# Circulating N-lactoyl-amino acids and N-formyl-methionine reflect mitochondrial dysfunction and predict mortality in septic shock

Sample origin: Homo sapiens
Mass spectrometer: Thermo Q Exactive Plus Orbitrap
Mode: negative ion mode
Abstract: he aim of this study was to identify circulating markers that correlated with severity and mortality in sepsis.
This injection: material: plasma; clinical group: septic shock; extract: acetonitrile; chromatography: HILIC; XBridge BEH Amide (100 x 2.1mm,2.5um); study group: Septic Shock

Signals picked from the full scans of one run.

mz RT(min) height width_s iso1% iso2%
90.204 4.27 1.5e5 9 - -
256.236 4.27 1.3e5 25 - -
90.317 4.27 9.2e4 8 - -
126.017 4.27 8.7e4 52 - -
91.051 4.29 6.8e5 6 - -
92.877 4.29 5.8e5 6 - -
818.853 4.29 4.5e5 6 18 -
210.089 4.29 1.9e5 6 - -
821.853 4.29 1.8e5 7 - -
860.864 4.29 1.8e5 6 - -
304.123 4.29 1.7e5 6 - -
92.876 4.29 1.4e5 7 - -
92.989 4.29 1.2e5 6 - -
193.964 4.29 1.1e5 6 - -
858.854 4.29 9.8e4 16 - -
417.152 4.29 7.9e4 5 - -
113.061 4.29 5.4e4 9 - -
873.826 4.29 3.8e4 8 - -
895.890 4.31 4.0e5 5 17 -
153.030 4.31 3.7e5 6 - -
879.862 4.31 2.7e5 3 - -
216.088 4.31 2.5e5 5 - -
253.108 4.31 1.2e5 3 - -
119.045 4.31 1.0e5 9 - -
103.015 4.31 6.2e4 12 - -
227.129 4.33 9.2e5 13 - -
101.025 4.33 7.6e5 4 - -
212.002 4.33 3.8e5 7 - -
574.092 4.33 3.7e5 8 - -
125.036 4.33 3.4e4 32 - -
539.250 4.35 3.4e5 7 32 -
124.023 4.35 2.5e5 6 - -
131.046 4.35 2.2e5 7 - -
168.012 4.35 1.6e5 7 - -
490.177 4.35 1.3e5 8 32 -
410.060 4.35 1.3e5 6 - -
96.021 4.35 1.2e5 8 - -
184.013 4.35 1.1e5 9 - -
527.213 4.35 1.1e5 5 - -
394.029 4.35 9.4e4 6 - -
175.018 4.35 7.3e4 4 - -
174.077 4.35 6.6e4 11 - -
291.996 4.35 5.6e4 5 - -
271.033 4.35 4.2e4 6 - -
454.050 4.35 4.0e4 5 - -
309.669 4.35 3.7e4 5 - -
83.025 4.37 9.4e5 4 - -
437.214 4.37 6.8e5 5 - -
140.010 4.37 2.8e5 11 - -
281.099 4.37 2.2e5 4 - -
994.958 4.37 2.1e5 6 43 -
907.903 4.37 1.8e5 9 28 -
916.865 4.37 8.2e4 8 - -
110.036 4.37 4.7e4 38 - -
219.101 4.37 4.7e4 6 - -
318.029 4.37 3.6e4 5 - -
613.360 4.39 4.2e5 7 39 -
146.046 4.39 3.9e5 6 - -
139.026 4.39 1.3e5 9 - -
97.005 4.39 9.8e4 8 - -
118.041 4.39 6.9e4 14 - -
338.146 4.39 5.3e4 7 - -
322.077 4.39 4.6e4 5 - -
244.094 4.39 4.2e4 7 - -
231.099 4.39 4.2e4 11 - -
101.025 4.41 7.3e5 17 - -
797.829 4.41 5.4e5 9 - -
269.140 4.41 4.9e5 8 18 -
857.851 4.41 3.4e5 18 - -
127.040 4.41 2.3e5 7 - -
165.005 4.41 2.3e5 17 - -
859.833 4.41 2.2e5 7 39 -
261.029 4.41 1.1e5 4 - -
203.056 4.41 8.1e4 7 - -
181.123 4.41 6.3e4 7 - -
122.024 4.41 6.1e4 9 - -
188.057 4.41 5.4e4 12 - -
129.282 4.41 5.1e4 6 - -
981.853 4.41 4.7e4 6 - -
267.091 4.41 4.0e4 28 - -
135.045 4.41 3.4e4 11 - -
235.073 4.41 3.3e4 5 - -
128.072 4.43 9.4e5 4 6 27
158.082 4.43 8.5e5 7 5 -
833.806 4.43 3.9e5 8 17 41
283.164 4.43 3.0e5 5 - -
219.078 4.43 1.9e5 6 - -
115.921 4.43 1.8e5 6 - -
226.075 4.43 1.3e5 6 - -
187.061 4.43 9.8e4 6 - -
214.070 4.43 6.6e4 6 - -
134.865 4.43 6.6e4 12 - -
223.009 4.43 5.1e4 5 - -
205.072 4.43 4.9e4 9 - -
220.887 4.43 4.1e4 31 - -
215.015 4.43 3.5e4 15 - -
849.783 4.43 3.4e4 5 - -
939.854 4.43 3.3e4 8 - -
212.091 4.45 9.8e5 7 9 -
155.002 4.45 7.1e5 19 - -
267.124 4.45 3.1e5 8 - -
170.080 4.45 3.0e5 7 - -
172.062 4.45 1.9e5 6 - -
252.083 4.45 1.1e5 6 - -
228.064 4.45 1.0e5 7 - -
188.046 4.45 1.0e5 7 - -
879.832 4.45 7.5e4 8 - -
156.067 4.45 7.4e4 8 - -
132.868 4.45 7.1e4 13 - -
240.975 4.45 6.9e4 9 - -
193.096 4.45 6.9e4 5 - -
220.971 4.45 6.0e4 12 - -
114.936 4.45 4.3e4 14 - -
210.932 4.45 4.0e4 12 - -
265.019 4.45 4.0e4 9 - -
241.217 4.45 3.4e4 13 - -
227.087 4.45 3.2e4 11 - -
178.062 4.45 3.1e4 17 - -
134.895 4.47 2.8e5 12 - -
223.098 4.47 1.3e5 8 - -
174.041 4.47 1.1e5 9 - -
184.098 4.47 1.0e5 4 - -
136.892 4.47 7.9e4 11 - -
112.999 4.47 7.2e4 40 - -
294.094 4.47 7.0e4 6 - -
300.084 4.47 6.6e4 5 - -
257.140 4.47 5.7e4 11 - -
135.895 4.47 5.4e4 7 - -
430.072 4.47 5.4e4 5 - -
428.093 4.47 4.9e4 5 - -
204.998 4.47 4.4e4 7 - -
222.937 4.47 4.1e4 6 - -
92.005 4.47 3.8e4 15 - -
963.813 4.47 3.1e4 5 - -
152.996 4.49 5.8e5 5 - -
936.916 4.49 3.0e5 5 - -
282.156 4.49 1.2e5 7 - -
368.071 4.49 9.2e4 6 - -
260.078 4.49 8.6e4 5 - -
351.177 4.49 7.2e4 6 - -
809.808 4.49 4.2e4 6 - -
309.101 4.49 3.5e4 13 - -
306.041 4.49 3.4e4 5 - -
133.051 4.51 4.8e5 6 - -
381.152 4.51 3.4e5 5 - -
124.002 4.51 2.9e5 34 - -
116.973 4.51 2.2e5 7 - -
211.082 4.51 2.2e5 7 - -
92.928 4.51 1.5e5 8 - -
223.020 4.51 1.2e5 9 - -
94.925 4.51 1.1e5 6 - -
246.981 4.51 1.1e5 6 - -
118.970 4.51 9.2e4 6 - -
404.048 4.51 7.6e4 6 - -
194.067 4.51 7.0e4 5 - -
242.065 4.51 6.6e4 5 - -
204.971 4.51 6.3e4 6 - -
280.104 4.51 5.8e4 6 - -
74.962 4.51 4.4e4 7 - -
82.954 4.53 9.5e5 9 - -
142.051 4.53 8.7e5 4 13 -
137.036 4.53 4.8e5 6 - -
260.023 4.53 4.3e5 8 - -
283.078 4.53 4.2e5 7 - -
116.929 4.53 4.0e5 11 - -
222.135 4.53 3.5e5 8 - -
84.951 4.53 3.4e5 8 - -
311.116 4.53 3.0e5 5 - -
99.007 4.53 2.6e5 12 - -
181.010 4.53 2.3e5 8 - -
204.088 4.53 2.0e5 6 - -
282.005 4.53 1.4e5 6 - -
220.083 4.53 1.3e5 9 - -
233.057 4.53 1.3e5 9 - -
93.046 4.53 1.1e5 6 - -
215.129 4.53 9.8e4 6 - -
208.935 4.53 9.4e4 9 - -
100.004 4.53 8.3e4 46 - -
98.967 4.53 7.6e4 24 - -
194.906 4.53 7.6e4 11 - -
249.079 4.53 7.5e4 6 - -
263.013 4.53 6.7e4 6 - -
189.067 4.53 6.1e4 11 - -
200.043 4.53 5.8e4 7 - -
126.056 4.53 5.1e4 11 - -
201.027 4.53 4.9e4 13 - -
101.061 4.55 1.0e6 32 - -
230.047 4.55 3.7e5 5 - -
100.041 4.55 2.8e5 9 - -
206.002 4.55 2.7e5 5 - -
924.898 4.55 1.9e5 5 - -
138.017 4.55 1.3e5 5 - -
172.958 4.55 1.2e5 24 - -
187.109 4.55 7.5e4 12 - -
363.141 4.55 7.4e4 4 - -
176.057 4.55 6.0e4 6 - -
157.037 4.55 5.4e4 18 - -
115.015 4.55 5.2e4 24 - -
156.965 4.55 4.1e4 5 - -
122.036 4.55 3.3e4 15 - -
